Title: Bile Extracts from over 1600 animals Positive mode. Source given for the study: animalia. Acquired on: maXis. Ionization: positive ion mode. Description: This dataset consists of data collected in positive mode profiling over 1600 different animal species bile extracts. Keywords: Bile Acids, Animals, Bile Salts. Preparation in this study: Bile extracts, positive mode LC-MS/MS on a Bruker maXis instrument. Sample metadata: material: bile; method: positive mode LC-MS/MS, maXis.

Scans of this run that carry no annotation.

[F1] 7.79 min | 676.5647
INTENSE [>20%]: 676.563 / 349.269
MODERATE [5-20%]: 673.645 / 350.272
FAINT [<5%]: 674.538 / 322.308 / 184.075 / 674.632 / 320.289 / 673.469 / 674.449 / 321.246 / 321.298 / 673.535 / 323.303 / 673.428 / 672.645 / 347.251

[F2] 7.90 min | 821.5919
INTENSE [>20%]: 184.075
MODERATE [5-20%]: 810.601 / 198.090 / 811.606 / 649.517 / 773.505 / 185.078
FAINT [<5%]: 146.984 / 821.582

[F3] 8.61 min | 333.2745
INTENSE [>20%]: 331.309 / 123.092
MODERATE [5-20%]: 149.109 / 135.092 / 302.263 / 331.252 / 163.122 / 122.083 / 233.195 / 247.215 / 191.151 / 205.163 / 177.144
FAINT [<5%]: 136.103 / 164.137

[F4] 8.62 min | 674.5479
INTENSE [>20%]: 674.552
MODERATE [5-20%]: 369.346 / 672.541
FAINT [<5%]: 656.559 / 672.591 / 308.229 / 656.516 / 161.139 / 308.208 / 671.526 / 672.476 / 147.120 / 273.185 / 366.221 / 135.120 / 671.443 / 658.464 / 373.236

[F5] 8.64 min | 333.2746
INTENSE [>20%]: 331.310 / 123.087
MODERATE [5-20%]: 163.122 / 149.106 / 122.089 / 331.253 / 135.093 / 219.185 / 150.110 / 247.216 / 122.074 / 136.098 / 162.109 / 108.077 / 275.248 / 148.094 / 164.127
FAINT [<5%]: 191.145

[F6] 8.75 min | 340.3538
INTENSE [>20%]: 340.354
MODERATE [5-20%]: 102.095
FAINT [<5%]: 184.075 / 97.101 / 338.311 / 299.302 / 254.283 / 204.101 / 300.296

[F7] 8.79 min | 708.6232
INTENSE [>20%]: 184.075 / 369.348 / 185.078 / 708.628
MODERATE [5-20%]: 340.284 / 186.077 / 370.351 / 147.118 / 149.135 / 161.134 / 705.593 / 706.607 / 215.179
FAINT [<5%]: 121.103 / 175.153 / 135.115

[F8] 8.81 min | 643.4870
INTENSE [>20%]: 363.249 / 643.491 / 223.131 / 364.248
MODERATE [5-20%]: 263.165 / 641.480 / 362.245 / 276.191 / 195.088 / 640.482 / 361.218 / 640.517
FAINT [<5%]: 335.186 / 345.247 / 359.218 / 264.173 / 345.222

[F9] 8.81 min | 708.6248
INTENSE [>20%]: 184.073 / 369.350 / 185.077 / 708.621
MODERATE [5-20%]: 147.117 / 161.134 / 340.287 / 370.354 / 186.075 / 149.134 / 706.612 / 175.153 / 217.191 / 705.594 / 121.103 / 203.178 / 229.195 / 259.243

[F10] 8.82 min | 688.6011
INTENSE [>20%]: 688.601 / 686.587
MODERATE [5-20%]: 686.525 / 184.075
FAINT [<5%]: 686.443 / 685.507 / 381.273 / 669.549 / 95.078 / 380.249 / 627.464 / 673.539 / 318.201 / 685.615 / 668.515 / 379.243 / 685.676 / 431.278

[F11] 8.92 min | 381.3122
INTENSE [>20%]: 381.312 / 227.143
MODERATE [5-20%]: 228.144 / 241.159 / 269.197 / 173.097 / 183.117 / 268.185 / 215.140 / 255.177 / 199.110 / 201.125 / 211.153 / 199.147 / 185.135 / 197.121 / 225.160 / 213.124

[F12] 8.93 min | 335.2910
INTENSE [>20%]: 333.323
MODERATE [5-20%]: 123.090
FAINT [<5%]: 135.091

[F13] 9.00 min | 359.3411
INTENSE [>20%]: 359.342 / 123.094
MODERATE [5-20%]: 149.109
FAINT [<5%]: 135.091 / 122.082 / 163.130 / 344.314 / 177.149 / 137.110 / 331.319 / 247.212 / 136.098 / 177.136 / 109.080 / 121.082 / 150.110 / 124.101 / 205.163

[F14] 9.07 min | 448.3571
INTENSE [>20%]: 448.357 / 405.315
MODERATE [5-20%]: 406.314 / 402.346 / 423.319 / 401.348
FAINT [<5%]: 240.138 / 242.155 / 352.294 / 241.142 / 446.374 / 163.114 / 428.347 / 405.227 / 424.325 / 446.332 / 374.384 / 353.295

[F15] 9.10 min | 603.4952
INTENSE [>20%]: 603.498 / 321.239
MODERATE [5-20%]: 322.241 / 277.214 / 601.485
FAINT [<5%]: 265.253 / 349.234 / 601.452 / 347.254 / 558.433 / 318.245 / 165.130 / 348.256 / 559.434 / 109.106 / 320.226 / 147.118 / 600.491

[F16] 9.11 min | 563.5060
INTENSE [>20%]: 264.269 / 282.279
MODERATE [5-20%]: 265.270 / 262.251 / 252.269 / 561.458
FAINT [<5%]: 95.088 / 263.240

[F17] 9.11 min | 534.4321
INTENSE [>20%]: 516.419 / 534.432 / 517.421
MODERATE [5-20%]: 518.422 / 262.253 / 264.271
FAINT [<5%]: 532.440

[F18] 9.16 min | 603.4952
INTENSE [>20%]: 603.495 / 321.239
FAINT [<5%]: 601.481 / 322.242 / 277.215 / 135.117 / 186.153 / 293.205 / 319.225 / 347.265 / 320.246 / 558.427 / 251.240 / 600.496 / 265.248 / 121.104 / 173.121 / 247.241

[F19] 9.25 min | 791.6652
INTENSE [>20%]: 184.074 / 407.325
MODERATE [5-20%]: 185.077 / 425.337 / 408.329 / 186.077
FAINT [<5%]: 426.340

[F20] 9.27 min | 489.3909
INTENSE [>20%]: 489.390
MODERATE [5-20%]: 164.113 / 470.382 / 164.082 / 161.107 / 175.134 / 206.173

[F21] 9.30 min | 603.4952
INTENSE [>20%]: 601.478 / 603.490 / 347.262 / 321.238
MODERATE [5-20%]: 319.232 / 277.218 / 349.237 / 265.248 / 348.259 / 123.116 / 317.212 / 261.223 / 320.239 / 107.089 / 231.158 / 133.100 / 323.195 / 135.122

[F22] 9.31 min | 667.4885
INTENSE [>20%]: 667.492 / 665.471 / 664.526 / 385.235
MODERATE [5-20%]: 387.256 / 383.217 / 389.266 / 391.284 / 223.129 / 361.243 / 386.235 / 363.243 / 357.250 / 633.506 / 390.272 / 387.207 / 385.161 / 388.262

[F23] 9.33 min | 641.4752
INTENSE [>20%]: 641.473 / 638.477 / 363.249 / 639.476 / 357.201
MODERATE [5-20%]: 328.226 / 329.210 / 223.130 / 361.234 / 249.148 / 263.161
FAINT [<5%]: 335.210 / 359.209 / 345.239 / 357.145 / 358.209 / 385.229 / 264.264

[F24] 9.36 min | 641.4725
INTENSE [>20%]: 641.472 / 363.249 / 638.476 / 639.475 / 357.195
MODERATE [5-20%]: 361.235 / 328.228 / 223.129 / 358.198 / 263.160 / 356.222 / 329.214 / 363.174 / 638.555 / 359.215
FAINT [<5%]: 335.224 / 360.254 / 264.269

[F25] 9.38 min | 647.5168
INTENSE [>20%]: 363.248 / 647.518 / 645.501
MODERATE [5-20%]: 364.250 / 263.162 / 391.281 / 223.129 / 365.264 / 291.190
FAINT [<5%]: 644.480

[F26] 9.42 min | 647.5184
INTENSE [>20%]: 363.247 / 647.518 / 645.503 / 223.130 / 391.279 / 364.251
MODERATE [5-20%]: 263.160 / 392.282 / 291.192 / 365.262 / 644.490
FAINT [<5%]: 345.242 / 224.131 / 264.265 / 585.479

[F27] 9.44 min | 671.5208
INTENSE [>20%]: 671.518 / 391.280 / 669.503 / 291.193 / 392.286 / 363.246
MODERATE [5-20%]: 668.498 / 389.261 / 387.246 / 292.198 / 329.243 / 223.131 / 390.268 / 385.234 / 209.117
FAINT [<5%]: 393.277 / 364.257 / 263.161

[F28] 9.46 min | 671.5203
INTENSE [>20%]: 391.279 / 671.518 / 291.191 / 392.285
MODERATE [5-20%]: 223.131 / 363.249 / 669.500 / 389.265 / 292.194 / 668.496 / 387.251
FAINT [<5%]: 393.290

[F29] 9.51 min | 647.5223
INTENSE [>20%]: 647.521 / 363.251
MODERATE [5-20%]: 645.509 / 223.133 / 365.263 / 391.280 / 364.252 / 264.268
FAINT [<5%]: 263.162 / 366.272 / 305.248 / 195.101 / 265.272 / 249.144 / 644.528 / 392.285 / 361.233 / 224.135

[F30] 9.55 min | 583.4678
INTENSE [>20%]: 301.213 / 303.225 / 300.227 / 264.268 / 304.229 / 302.215
MODERATE [5-20%]: 318.240 / 252.269 / 282.277 / 155.147 / 265.252 / 581.441 / 109.106 / 151.110 / 245.224 / 305.244 / 282.246 / 303.170

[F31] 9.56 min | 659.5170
INTENSE [>20%]: 351.249 / 659.515 / 657.507 / 352.249
MODERATE [5-20%]: 656.520 / 376.286 / 401.222 / 377.273 / 263.125 / 376.242 / 375.236 / 331.256 / 375.257
FAINT [<5%]: 264.271 / 402.231 / 363.244

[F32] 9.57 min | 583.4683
INTENSE [>20%]: 301.210 / 303.229 / 264.266 / 302.216 / 304.223
MODERATE [5-20%]: 300.233 / 583.467 / 282.275 / 581.461 / 581.446 / 252.262 / 265.266 / 300.286 / 318.239 / 305.240 / 253.269 / 580.455 / 95.086

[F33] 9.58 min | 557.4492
INTENSE [>20%]: 514.456 / 301.215 / 540.476 / 542.474 / 303.228 / 514.398 / 444.381 / 274.254 / 539.462 / 302.219 / 555.435
MODERATE [5-20%]: 276.195 / 538.460 / 542.420 / 304.233 / 554.503 / 555.584 / 273.198

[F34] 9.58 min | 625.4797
INTENSE [>20%]: 345.238 / 347.253 / 321.239 / 625.488 / 319.222 / 346.268 / 349.268 / 343.219 / 622.032 / 622.504
MODERATE [5-20%]: 623.467 / 318.236 / 623.518 / 317.207 / 360.248 / 348.260 / 621.987 / 623.020

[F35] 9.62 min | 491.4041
INTENSE [>20%]: 491.404
MODERATE [5-20%]: 394.344 / 489.427
FAINT [<5%]: 488.425 / 462.375 / 395.343 / 443.387 / 109.104 / 444.406 / 489.365 / 282.183 / 462.336 / 408.364 / 284.201 / 409.371 / 463.378 / 266.189 / 446.349

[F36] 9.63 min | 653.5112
INTENSE [>20%]: 653.510 / 371.251 / 651.484 / 650.524 / 650.487
MODERATE [5-20%]: 349.267 / 264.269 / 376.285 / 587.496 / 331.238 / 347.255 / 369.238 / 329.235 / 372.255 / 333.273 / 397.265 / 343.224 / 338.258

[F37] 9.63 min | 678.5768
INTENSE [>20%]: 678.578 / 675.534 / 676.529
MODERATE [5-20%]: 331.260 / 329.240 / 612.502 / 611.496 / 393.248 / 675.414
FAINT [<5%]: 369.348 / 396.331 / 333.275 / 674.521 / 613.507 / 376.278 / 397.315 / 392.276 / 363.255

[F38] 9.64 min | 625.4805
INTENSE [>20%]: 345.238 / 347.254 / 625.486
MODERATE [5-20%]: 321.234 / 346.242 / 319.221 / 343.222 / 346.269 / 622.027 / 349.271 / 622.507 / 623.477 / 348.253 / 317.208 / 623.526
FAINT [<5%]: 623.031

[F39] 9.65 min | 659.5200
INTENSE [>20%]: 377.265 / 659.519 / 223.130 / 209.115 / 378.265
MODERATE [5-20%]: 277.177 / 657.509 / 391.281 / 351.242 / 656.512 / 376.289 / 329.241 / 379.269 / 224.131 / 401.230
FAINT [<5%]: 291.189 / 377.177 / 591.502

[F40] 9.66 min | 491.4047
INTENSE [>20%]: 491.408 / 489.438
MODERATE [5-20%]: 488.416 / 443.397 / 489.381 / 394.325 / 282.185 / 444.397 / 444.346 / 253.179 / 362.334 / 489.312 / 462.406
FAINT [<5%]: 463.350 / 187.138 / 168.110 / 464.371 / 444.433

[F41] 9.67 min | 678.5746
INTENSE [>20%]: 678.577 / 331.261 / 613.513 / 333.274 / 675.517 / 676.526 / 614.508
MODERATE [5-20%]: 332.259 / 329.245 / 334.278 / 611.492 / 612.499 / 615.521 / 305.237 / 393.248 / 396.327 / 391.270 / 395.250

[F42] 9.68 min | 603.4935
INTENSE [>20%]: 603.494 / 347.253
MODERATE [5-20%]: 345.240 / 348.258 / 601.486 / 318.239 / 319.235
FAINT [<5%]: 323.197 / 321.243 / 346.242 / 600.496 / 349.268 / 327.223 / 325.216 / 601.415 / 322.242

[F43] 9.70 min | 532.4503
INTENSE [>20%]: 532.450
FAINT [<5%]: 516.416 / 264.270 / 241.187 / 516.480 / 530.434 / 530.496 / 529.420 / 412.332 / 241.152 / 514.454 / 247.221 / 517.428 / 230.189 / 529.455 / 133.083 / 529.539 / 109.107

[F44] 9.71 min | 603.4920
INTENSE [>20%]: 318.241 / 603.493 / 319.243 / 347.255
MODERATE [5-20%]: 601.484 / 345.235 / 348.256 / 320.251 / 329.242 / 600.501 / 321.239
FAINT [<5%]: 290.210 / 323.196 / 272.194

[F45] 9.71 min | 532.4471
INTENSE [>20%]: 532.451
FAINT [<5%]: 530.448 / 516.429 / 530.382 / 529.398 / 516.398 / 517.435 / 512.488 / 511.447 / 529.555 / 516.362 / 188.111 / 512.431 / 264.270 / 514.464 / 248.194 / 109.099 / 428.352

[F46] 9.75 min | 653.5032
INTENSE [>20%]: 653.506 / 651.503 / 333.275 / 331.252 / 650.516 / 587.495 / 373.268
MODERATE [5-20%]: 371.252 / 349.271 / 347.261 / 334.282 / 369.232 / 345.243 / 370.239 / 588.489 / 650.426 / 372.256 / 332.263

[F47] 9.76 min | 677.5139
INTENSE [>20%]: 677.512 / 331.261 / 333.275 / 675.542 / 674.539 / 613.514 / 332.263 / 391.280
MODERATE [5-20%]: 334.279 / 614.518 / 392.282 / 305.242 / 363.247 / 291.190 / 365.269 / 673.515 / 395.255 / 364.246

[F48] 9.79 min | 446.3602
INTENSE [>20%]: 446.360 / 180.067
MODERATE [5-20%]: 444.385 / 181.071
FAINT [<5%]: 222.112 / 236.127

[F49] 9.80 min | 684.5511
INTENSE [>20%]: 376.280 / 377.283

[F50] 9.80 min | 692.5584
INTENSE [>20%]: 692.561
MODERATE [5-20%]: 690.533 / 689.574 / 168.177 / 394.307 / 690.613 / 166.158 / 410.308 / 435.285
FAINT [<5%]: 688.605 / 369.348 / 437.304 / 320.255 / 95.089 / 690.463 / 689.413 / 414.322 / 411.293

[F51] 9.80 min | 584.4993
INTENSE [>20%]: 584.499
MODERATE [5-20%]: 582.468 / 325.210 / 582.593 / 326.218 / 581.467 / 304.228 / 581.419
FAINT [<5%]: 303.228 / 282.288 / 301.202 / 328.228 / 327.233 / 219.069 / 566.491 / 300.233 / 264.267 / 179.181

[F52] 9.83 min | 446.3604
INTENSE [>20%]: 446.359 / 180.065
MODERATE [5-20%]: 444.383 / 181.070
FAINT [<5%]: 236.135 / 198.074 / 222.102

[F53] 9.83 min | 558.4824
INTENSE [>20%]: 558.483 / 540.471
MODERATE [5-20%]: 541.473 / 416.371
FAINT [<5%]: 542.479 / 540.407 / 512.481 / 125.096 / 417.394 / 139.115 / 512.435 / 306.282 / 543.484 / 276.222 / 556.465 / 556.569 / 280.262 / 302.240

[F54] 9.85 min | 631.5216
INTENSE [>20%]: 631.522 / 349.267
MODERATE [5-20%]: 629.507 / 347.252 / 350.274
FAINT [<5%]: 329.240 / 345.236 / 628.492 / 327.225 / 346.235 / 321.236 / 330.243 / 348.253

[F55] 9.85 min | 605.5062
INTENSE [>20%]: 605.503 / 349.267 / 603.496
MODERATE [5-20%]: 325.209 / 584.498 / 585.503 / 327.223 / 602.509 / 350.279 / 347.246 / 602.460
FAINT [<5%]: 319.240 / 400.351 / 320.247 / 323.196 / 586.512 / 321.238 / 585.421

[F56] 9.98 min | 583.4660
INTENSE [>20%]: 329.241 / 303.228 / 330.246 / 302.246
MODERATE [5-20%]: 304.225 / 583.458 / 301.205 / 325.208 / 305.236 / 331.252

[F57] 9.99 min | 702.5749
INTENSE [>20%]: 702.578 / 184.074
MODERATE [5-20%]: 699.541 / 700.545 / 391.292 / 417.296 / 631.524 / 419.314 / 418.302 / 390.296 / 249.149
FAINT [<5%]: 392.282 / 632.534 / 447.371 / 317.201 / 349.264 / 421.297 / 349.241

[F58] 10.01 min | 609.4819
INTENSE [>20%]: 329.242 / 330.246
MODERATE [5-20%]: 606.512 / 325.209 / 327.226 / 303.228 / 331.259 / 609.489 / 607.518 / 607.484 / 350.272
FAINT [<5%]: 607.441 / 349.267

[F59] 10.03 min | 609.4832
INTENSE [>20%]: 329.243 / 330.245
MODERATE [5-20%]: 331.258 / 303.230 / 606.510 / 327.225 / 609.487 / 325.209
FAINT [<5%]: 607.496

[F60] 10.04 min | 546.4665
INTENSE [>20%]: 546.464
MODERATE [5-20%]: 264.268 / 488.398 / 516.392
FAINT [<5%]: 282.279 / 544.486 / 517.402 / 544.452 / 544.529 / 252.276 / 530.438 / 517.367 / 265.268 / 526.476 / 544.384 / 489.400 / 255.199 / 531.449

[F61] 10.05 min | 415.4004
INTENSE [>20%]: 415.401
MODERATE [5-20%]: 179.156
FAINT [<5%]: 359.339 / 164.131 / 180.161 / 178.152 / 413.319 / 135.096 / 192.163 / 233.190 / 360.338 / 135.081 / 233.207 / 194.183 / 400.386 / 345.317 / 191.158 / 206.174

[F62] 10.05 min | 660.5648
INTENSE [>20%]: 660.571 / 369.349 / 376.294 / 658.546 / 147.119 / 391.280 / 292.227 / 377.267 / 161.135 / 657.539
MODERATE [5-20%]: 175.151 / 109.103 / 223.129 / 370.356 / 377.300 / 351.222 / 149.133 / 215.180

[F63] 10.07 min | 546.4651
INTENSE [>20%]: 546.467
MODERATE [5-20%]: 516.392 / 264.271 / 488.394 / 264.246
FAINT [<5%]: 544.466 / 517.394 / 282.275 / 265.276 / 489.404 / 544.434 / 543.477 / 252.264 / 526.495 / 544.520 / 543.441 / 444.372 / 255.198

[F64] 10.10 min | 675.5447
INTENSE [>20%]: 675.547 / 391.280 / 673.530 / 223.131 / 421.303 / 389.260 / 392.282
MODERATE [5-20%]: 331.258 / 423.324 / 329.239 / 672.563 / 390.268 / 672.517 / 291.195 / 393.250 / 263.161 / 363.250 / 613.508

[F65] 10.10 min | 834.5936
INTENSE [>20%]: 184.073 / 146.983 / 834.599 / 651.523 / 649.509 / 832.689 / 775.523 / 532.393
MODERATE [5-20%]: 832.583 / 776.509 / 629.556 / 652.537 / 650.519 / 774.506 / 630.544 / 629.513 / 773.478 / 831.685

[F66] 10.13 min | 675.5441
INTENSE [>20%]: 675.543 / 391.280 / 673.535 / 421.302 / 223.129 / 389.262 / 423.319
MODERATE [5-20%]: 392.276 / 672.534 / 331.257 / 363.237 / 422.302 / 365.266 / 333.272 / 291.185 / 419.310 / 325.204 / 390.264

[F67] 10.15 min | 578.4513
INTENSE [>20%]: 210.109 / 578.456
MODERATE [5-20%]: 211.111 / 576.479
FAINT [<5%]: 278.283

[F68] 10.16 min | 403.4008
INTENSE [>20%]: 403.402
MODERATE [5-20%]: 193.167 / 179.156
FAINT [<5%]: 178.147 / 347.332 / 164.129 / 401.395 / 221.203 / 123.098 / 207.186 / 135.091 / 221.172 / 192.153 / 262.232 / 206.179 / 332.329 / 319.301 / 374.363

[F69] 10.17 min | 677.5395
INTENSE [>20%]: 677.545 / 675.549 / 423.320 / 331.258 / 421.311
MODERATE [5-20%]: 333.271 / 615.530 / 424.318 / 674.534 / 391.281 / 613.518 / 422.308 / 392.287 / 329.235 / 327.225 / 365.275 / 391.231 / 334.280

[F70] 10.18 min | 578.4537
INTENSE [>20%]: 210.112 / 578.450
MODERATE [5-20%]: 211.116 / 576.489 / 264.275 / 576.445 / 575.514

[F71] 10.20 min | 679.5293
INTENSE [>20%]: 679.528 / 677.551 / 331.261 / 333.275 / 615.529 / 423.319 / 676.546 / 616.538 / 332.263
MODERATE [5-20%]: 424.323 / 329.249 / 334.274 / 397.273 / 613.511 / 395.266 / 675.516 / 609.480 / 616.485

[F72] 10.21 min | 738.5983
INTENSE [>20%]: 432.341 / 430.326 / 738.599 / 735.558 / 433.346 / 736.591 / 736.555 / 369.349
MODERATE [5-20%]: 736.637 / 667.530 / 431.333 / 370.304 / 370.360 / 453.292 / 367.217 / 434.348 / 735.457 / 329.249

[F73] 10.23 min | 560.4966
INTENSE [>20%]: 560.496 / 558.477
MODERATE [5-20%]: 264.273 / 282.274 / 558.392 / 265.268 / 308.294
FAINT [<5%]: 283.279 / 251.244 / 192.098 / 277.210 / 264.214 / 300.290 / 540.461 / 180.186 / 540.426 / 557.444 / 541.516

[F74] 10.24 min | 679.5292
INTENSE [>20%]: 677.545 / 677.524 / 331.255 / 679.524 / 615.524 / 333.273 / 676.542 / 423.324 / 419.309 / 420.310 / 332.255 / 616.536
MODERATE [5-20%]: 329.243 / 369.349 / 613.508 / 334.273 / 676.622 / 251.157
